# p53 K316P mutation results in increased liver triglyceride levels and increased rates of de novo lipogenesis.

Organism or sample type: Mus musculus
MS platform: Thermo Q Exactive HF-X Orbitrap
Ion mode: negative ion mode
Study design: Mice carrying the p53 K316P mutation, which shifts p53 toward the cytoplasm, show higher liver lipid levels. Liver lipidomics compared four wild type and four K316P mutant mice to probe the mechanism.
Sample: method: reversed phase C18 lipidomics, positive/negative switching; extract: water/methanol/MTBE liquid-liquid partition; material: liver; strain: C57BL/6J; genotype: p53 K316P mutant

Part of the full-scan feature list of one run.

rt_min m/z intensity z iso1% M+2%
10.94 882.625 1.9e7 1 54 15
10.94 784.588 8.2e6 1 49 11
10.94 836.544 5.8e6 1 44 -
10.94 822.603 4.5e6 1 55 -
10.94 1538.117 3.5e6 1 83 -
10.94 1568.165 2.3e6 1 114 47
10.94 1537.107 1.8e6 - - -
10.94 1560.099 1.5e6 1 83 -
10.94 1606.179 1.4e6 1 125 -
10.94 1630.182 1.3e6 1 98 -
10.96 1454.875 3.7e7 1 82 39
10.96 789.550 3.2e6 - - -
10.96 1277.812 2.4e6 1 83 -
10.96 1261.817 1.9e6 1 83 32
10.98 780.556 5.2e7 1 45 14
10.98 776.561 2.0e7 1 49 -
10.98 1520.107 3.3e6 1 87 38
10.98 1550.116 1.8e6 1 87 -
10.98 848.545 1.7e6 1 51 -
10.98 293.180 1.3e6 - - -
11.01 750.546 1.2e8 1 48 13
11.01 818.533 5.3e6 1 47 12
11.01 1251.796 4.3e6 1 78 31
11.01 1502.097 2.4e6 1 98 65
11.01 1532.107 2.1e6 1 99 -
11.01 730.541 1.9e6 1 47 -
11.03 1235.801 3.2e6 1 68 31
11.03 816.614 2.2e6 1 48 -
11.05 700.530 1.0e7 1 41 -
11.07 908.640 3.3e6 1 64 22
11.07 265.148 2.7e6 1 14 -
11.10 818.572 2.1e7 1 54 -
11.10 753.564 5.1e6 1 32 -
11.10 870.625 2.3e6 - - -
11.10 886.559 1.8e6 - - -
11.10 779.581 1.8e6 - - -
11.10 762.508 1.2e6 1 48 -
11.12 794.572 6.3e7 1 51 15
11.12 882.625 4.2e7 1 54 19
11.12 756.557 7.6e6 1 51 14
